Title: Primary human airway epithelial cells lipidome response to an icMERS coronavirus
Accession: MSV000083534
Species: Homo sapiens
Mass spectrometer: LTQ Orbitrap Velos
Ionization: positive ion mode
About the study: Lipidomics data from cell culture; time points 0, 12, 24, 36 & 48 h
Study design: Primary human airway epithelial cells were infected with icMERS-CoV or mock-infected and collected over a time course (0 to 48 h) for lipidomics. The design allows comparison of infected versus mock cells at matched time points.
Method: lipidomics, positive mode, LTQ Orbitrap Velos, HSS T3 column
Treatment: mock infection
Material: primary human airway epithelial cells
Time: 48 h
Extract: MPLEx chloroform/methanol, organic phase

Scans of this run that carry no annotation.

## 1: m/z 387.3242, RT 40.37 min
(173.1412 9)
(201.1318 100)
(219.1414 9)
(331.2949 5)
(351.3760 3)
(352.3368 18)
(369.3017 19)
(370.3149 65)

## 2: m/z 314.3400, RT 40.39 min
(158.1916 3)
(254.2283 11)
(272.2777 3)
(296.3676 100)
(297.1825 15)

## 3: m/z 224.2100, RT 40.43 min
(110.0527 30)
(124.1022 100)
(127.1556 10)
(138.1223 54)
(141.1836 7)
(152.1404 79)
(153.1928 8)
(164.1958 8)
(166.1949 8)
(167.1431 34)
(178.1140 4)
(182.1305 9)
(206.1162 14)
(207.2355 8)

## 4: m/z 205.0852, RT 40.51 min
(81.1075 3)
(114.0569 8)
(121.1437 14)
(146.9801 22)
(147.8624 3)
(149.0765 100)
(163.1608 46)
(163.9805 19)
(177.0254 12)
(188.2002 32)

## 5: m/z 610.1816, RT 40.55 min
(149.0444 15)
(167.0548 7)
(221.0836 25)
(239.0941 15)
(281.0502 12)
(285.0086 28)
(299.0605 22)
(344.9750 4)
(355.0687 100)
(400.9832 9)
(415.0349 9)
(418.9934 8)

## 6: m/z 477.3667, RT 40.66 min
(123.1567 3)
(151.1641 4)
(165.2019 5)
(272.2449 4)
(291.3074 4)
(355.7357 3)
(357.2831 4)
(358.2592 3)
(363.3472 3)
(392.1904 7)
(393.0685 5)
(403.4391 6)
(415.2632 6)
(417.3511 23)
(419.4395 8)
(421.3467 18)
(433.2799 7)
(435.2595 4)
(441.2270 6)
(459.4789 100)
(460.3505 38)

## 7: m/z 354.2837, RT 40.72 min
(103.0780 100)
(175.0710 69)
(336.3918 20)
(337.2870 43)

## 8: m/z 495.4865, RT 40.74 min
(175.0691 8)
(185.1445 5)
(235.0786 5)
(246.9895 8)
(251.0114 5)
(301.3698 18)
(308.9530 5)
(323.3747 6)
(325.3507 16)
(341.0177 5)
(348.9173 5)
(375.1580 10)
(377.3173 5)
(383.3904 6)
(396.3717 5)
(409.9100 9)
(411.2577 14)
(413.3187 7)
(419.4414 9)
(421.3427 15)
(434.4488 8)
(435.4073 36)
(436.1800 15)
(437.3390 40)
(439.3170 20)
(449.4413 14)
(450.8523 7)
(452.2334 6)
(453.2906 6)
(459.4301 7)
(463.3540 5)
(477.4108 100)
(478.4224 39)
(479.4053 14)
(486.8070 6)
(495.4843 76)

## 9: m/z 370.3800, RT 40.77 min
(116.9676 13)
(195.0355 100)
(268.9492 9)
(310.9957 7)
(329.0052 8)
(352.3570 4)
(353.0433 4)

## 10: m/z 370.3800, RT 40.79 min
(95.0381 5)
(112.1019 6)
(125.1672 7)
(128.1441 14)
(184.1717 5)
(191.0901 5)
(195.1037 19)
(204.1871 6)
(252.9239 9)
(258.3051 6)
(268.9064 10)
(270.2395 5)
(282.3238 11)
(283.3055 11)
(285.0918 22)
(286.3001 11)
(289.7254 6)
(295.0831 32)
(300.2886 19)
(307.3500 10)
(310.2598 45)
(311.1657 23)
(312.1862 14)
(312.9705 7)
(323.6830 9)
(325.3707 29)
(326.2345 13)
(328.3657 26)
(329.1510 100)
(335.4065 9)
(338.3459 9)
(340.3273 10)
(341.3897 4)
(342.4246 32)
(353.2296 100)
(354.2614 5)

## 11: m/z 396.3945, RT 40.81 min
(123.9965 3)
(130.0960 4)
(152.1789 4)
(171.0278 4)
(212.0044 5)
(214.1205 6)
(250.2373 4)
(281.2486 4)
(282.3405 5)
(284.7257 5)
(285.9918 4)
(310.9558 9)
(311.9677 7)
(320.6881 4)
(333.2021 5)
(337.2889 6)
(338.3935 4)
(339.4099 5)
(340.3803 6)
(351.2428 12)
(352.3826 12)
(360.3105 9)
(361.3310 7)
(368.4450 5)
(378.3691 100)
(379.3694 50)

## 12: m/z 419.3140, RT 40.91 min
(71.0862 9)
(85.0756 22)
(127.1317 73)
(149.0115 8)
(275.0978 100)
(289.1060 3)
(293.1451 45)
(401.3853 7)

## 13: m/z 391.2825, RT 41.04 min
(113.1094 34)
(149.0160 100)
(167.0142 21)
(261.0423 23)
(279.1353 96)
(279.8110 5)

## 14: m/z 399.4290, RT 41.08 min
(129.0887 3)
(199.0705 16)
(231.1276 3)
(255.2632 22)
(267.1506 3)
(273.2462 6)
(299.1531 100)
(300.2090 4)
(339.2198 4)
(381.3947 18)
(382.3720 6)

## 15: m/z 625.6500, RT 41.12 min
(313.3256 100)
(314.3828 58)
(505.0310 3)
(540.4884 4)
(541.2144 3)
(565.3040 5)
(566.0818 3)
(567.8840 3)
(569.6076 7)
(589.8909 4)
(607.4631 7)
(608.3328 4)

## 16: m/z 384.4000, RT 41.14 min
(100.0308 4)
(103.0797 58)
(175.0679 42)
(273.1613 3)
(300.1177 7)
(310.3309 8)
(321.9815 4)
(323.3134 100)
(324.1196 9)
(325.1468 6)
(327.1321 3)
(337.2702 37)
(338.3044 28)
(339.3329 11)
(340.3211 5)
(341.1716 3)
(348.3769 7)
(349.2818 5)
(354.2741 6)
(356.3883 14)
(366.3258 80)
(367.3518 51)

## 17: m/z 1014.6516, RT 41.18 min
(510.5983 19)
(528.5828 100)
(690.6660 27)
(851.6938 3)
(852.6985 59)
(853.6619 3)
(879.1443 3)
(929.5208 10)
(930.4286 4)
(979.9952 4)
(996.7269 3)

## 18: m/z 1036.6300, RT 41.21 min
(527.2676 5)
(874.7068 100)
(875.7961 51)

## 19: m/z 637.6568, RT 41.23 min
(285.0719 4)
(351.7716 4)
(381.2953 6)
(427.3535 4)
(472.7200 8)
(483.3693 4)
(491.4214 6)
(505.4380 4)
(507.4557 4)
(518.4672 4)
(523.8272 4)
(535.4542 7)
(536.9825 5)
(540.7108 4)
(549.3626 10)
(552.0693 8)
(553.4620 9)
(555.3450 4)
(561.5197 4)
(563.5082 8)
(575.8734 6)
(578.3892 5)
(579.5470 6)
(580.6650 12)
(581.3392 100)
(582.3845 32)
(592.7154 5)
(595.5037 10)
(603.4869 6)
(605.8565 7)
(607.5922 4)
(608.4076 4)
(619.5369 33)
(620.4608 20)
(621.4569 6)
(629.3683 20)

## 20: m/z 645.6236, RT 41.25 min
(320.3529 6)
(334.3217 100)
(389.3897 5)
(403.2981 8)
(417.6573 6)
(433.1580 6)
(460.3649 10)
(475.1100 5)
(490.4989 6)
(515.5005 5)
(525.4451 8)
(526.5890 7)
(529.2905 5)
(533.5079 12)
(540.8172 7)
(542.4719 9)
(546.5663 8)
(547.5755 9)
(560.3311 12)
(561.2638 26)
(582.3141 7)
(585.5389 21)
(586.5026 8)
(587.2716 25)
(588.7496 15)
(589.5638 8)
(598.5525 16)
(604.3633 7)
(609.5156 8)
(612.8715 7)
(619.3781 10)
(627.5109 76)
(628.4772 61)
(629.5194 11)
(630.4600 7)
(637.3403 9)

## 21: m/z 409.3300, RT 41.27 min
(97.0507 4)
(125.0722 4)
(137.0525 5)
(139.0745 3)
(151.0345 11)
(207.1312 4)
(247.2069 5)
(307.3111 4)
(347.0532 3)
(349.2096 17)
(351.1438 5)
(366.3040 4)
(367.3536 3)
(373.2786 17)
(381.4153 3)
(390.2744 3)
(391.3443 100)
(392.3423 21)

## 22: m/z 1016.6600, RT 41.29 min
(410.1968 8)
(421.2015 10)
(494.5760 7)
(510.7477 19)
(511.7336 10)
(512.5999 20)
(528.6989 38)
(529.7455 57)
(530.6428 100)
(683.6603 14)
(690.5997 8)
(691.8010 7)
(692.7023 41)
(725.4504 9)
(742.0898 7)
(780.5927 8)
(782.7231 23)
(790.7405 8)
(801.7375 9)
(836.0691 8)
(853.7750 31)
(854.8257 81)
(888.2653 9)
(913.6533 7)
(918.8083 10)
(927.7240 9)
(931.6094 10)
(932.5929 11)
(945.9154 8)
(954.8662 7)
(957.1173 10)
(972.7679 13)
(975.0100 17)
(990.0752 11)
(998.5795 44)
(999.9467 34)

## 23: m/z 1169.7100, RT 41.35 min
(385.4385 21)
(419.1653 11)
(421.1682 9)
(554.5424 15)
(605.3578 28)
(623.5380 5)
(745.6237 14)
(810.6409 6)
(833.6207 18)
(848.0704 16)
(870.0505 16)
(887.1620 16)
(897.4849 33)
(949.6556 24)
(951.7494 16)
(995.6736 20)
(996.7200 16)
(997.7255 16)
(1009.3993 20)
(1037.0503 56)
(1039.8226 23)
(1066.3123 18)
(1080.9039 29)
(1081.8905 22)
(1084.9910 37)
(1111.9774 30)
(1126.0181 54)
(1127.5719 7)
(1133.5531 50)
(1151.8292 62)
(1152.9767 100)

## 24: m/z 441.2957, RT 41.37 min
(165.0758 6)
(177.1546 6)
(185.0956 7)
(221.1599 4)
(233.1836 4)
(267.3339 5)
(269.2504 8)
(283.2644 14)
(297.3712 5)
(301.1251 5)
(311.1907 5)
(315.2132 100)
(325.1229 6)
(327.2593 5)
(329.1883 10)
(339.1584 4)
(341.2199 3)
(343.2084 4)
(356.1248 8)
(357.1608 19)
(366.3147 4)
(367.2603 7)
(379.1828 10)
(381.2969 14)
(382.2542 5)
(383.2365 8)
(384.1045 7)
(385.2013 7)
(395.4877 6)
(399.2329 10)
(405.3019 7)
(406.4405 5)
(407.3475 4)
(409.4029 4)
(423.3162 85)
(424.3809 15)

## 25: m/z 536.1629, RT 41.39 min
(149.0445 62)
(167.0549 24)
(221.0837 11)
(223.0630 8)
(225.0422 10)
(239.0942 7)
(264.2676 8)
(281.0503 52)
(299.0608 100)
(326.9639 4)
(341.0164 5)
(344.9753 35)
(359.0276 12)
(415.0349 11)

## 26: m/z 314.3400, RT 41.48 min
(296.3432 100)

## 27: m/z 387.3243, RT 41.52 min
(173.1549 8)
(201.0720 100)
(201.9404 3)
(219.0627 7)
(331.1872 5)
(369.2884 16)
(370.3645 6)

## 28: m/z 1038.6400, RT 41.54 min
(527.1593 1)
(714.5291 1)
(874.5818 5)
(875.5869 23)
(876.5901 43)
(1038.6416 100)

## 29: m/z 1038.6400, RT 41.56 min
(874.7324 18)
(875.7589 100)
(876.7212 87)
(877.7146 19)

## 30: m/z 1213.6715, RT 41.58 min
(336.0607 12)
(900.7479 46)
(1195.8358 100)

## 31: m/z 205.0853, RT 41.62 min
(128.1307 5)
(145.1254 9)
(149.0894 100)
(161.1637 9)
(163.1145 29)
(163.9688 19)
(177.1342 22)
(187.1613 41)
(187.9795 15)

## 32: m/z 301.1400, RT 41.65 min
(111.1391 6)
(127.0234 5)
(157.8845 14)
(161.1223 3)
(171.1412 8)
(173.1129 4)
(175.1992 5)
(181.0368 4)
(183.1942 5)
(187.0317 14)
(201.9659 9)
(207.1510 14)
(212.9626 7)
(218.2451 7)
(219.0935 7)
(223.1161 4)
(227.1761 25)
(240.2897 64)
(241.2296 30)
(242.0902 5)
(248.2002 6)
(251.3004 8)
(255.0528 25)
(257.1999 5)
(258.0187 9)
(259.2442 29)
(266.2220 7)
(283.3368 100)
(284.2538 33)

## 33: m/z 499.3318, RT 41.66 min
(387.2074 12)
(443.2696 100)
(499.3324 16)

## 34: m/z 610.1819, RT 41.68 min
(149.0444 43)
(167.0549 14)
(221.0838 52)
(225.0426 8)
(239.0942 30)
(266.9974 3)
(268.9771 4)
(281.0502 25)
(285.0087 98)
(299.0608 46)
(344.9757 17)
(355.0688 100)
(359.0284 3)
(400.9839 21)
(415.0366 7)
(418.9942 20)

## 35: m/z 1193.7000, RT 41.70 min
(740.5527 3)
(900.5976 14)
(901.6016 42)
(902.6050 100)
(1149.7102 7)
(1193.6959 5)

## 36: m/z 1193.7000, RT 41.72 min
(900.8839 17)
(901.7657 43)
(902.7480 100)
(1175.8542 5)

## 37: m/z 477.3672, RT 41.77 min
(174.2199 5)
(211.0924 4)
(225.1521 3)
(251.3123 4)
(309.3176 3)
(319.2773 4)
(337.1205 5)
(357.2472 7)
(359.7077 3)
(361.1591 3)
(378.4269 3)
(392.1952 5)
(393.1077 8)
(403.0364 12)
(409.3740 4)
(415.2963 13)
(417.3069 10)
(418.2326 5)
(419.4715 10)
(420.5162 6)
(421.3433 8)
(431.3967 5)
(433.8931 6)
(435.5119 6)
(441.3444 11)
(445.4211 5)
(447.4612 3)
(459.4333 100)
(460.2873 46)

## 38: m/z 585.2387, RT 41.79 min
(211.2065 29)
(340.0590 20)
(525.4895 4)
(566.2803 7)
(567.6256 32)
(568.3056 100)

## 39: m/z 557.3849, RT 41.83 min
(173.1690 7)
(205.1874 10)
(211.1101 9)
(221.2622 10)
(295.1610 15)
(309.2467 11)
(350.3170 8)
(367.1710 8)
(371.2691 20)
(372.2589 15)
(397.3907 7)
(431.3657 7)
(437.1414 8)
(455.2489 13)
(459.3559 8)
(461.4602 10)
(470.2652 10)
(472.1313 19)
(473.1973 29)
(483.3633 16)
(492.4635 11)
(494.2387 24)
(495.4209 16)
(497.2902 68)
(498.3532 11)
(499.3577 48)
(501.4315 26)
(513.5107 8)
(521.6980 25)
(528.5352 8)
(538.9020 61)
(539.6228 100)
(540.5091 76)
(545.8062 10)
(548.8891 25)
(549.5840 10)

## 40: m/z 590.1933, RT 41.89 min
(90.8874 5)
(106.9015 9)
(124.9771 5)
(133.0852 27)
(136.0355 6)
(163.9119 7)
(247.2020 7)
(291.2308 18)
(298.9047 7)
(339.2701 5)
(403.4763 7)
(580.4931 6)
(590.1936 100)
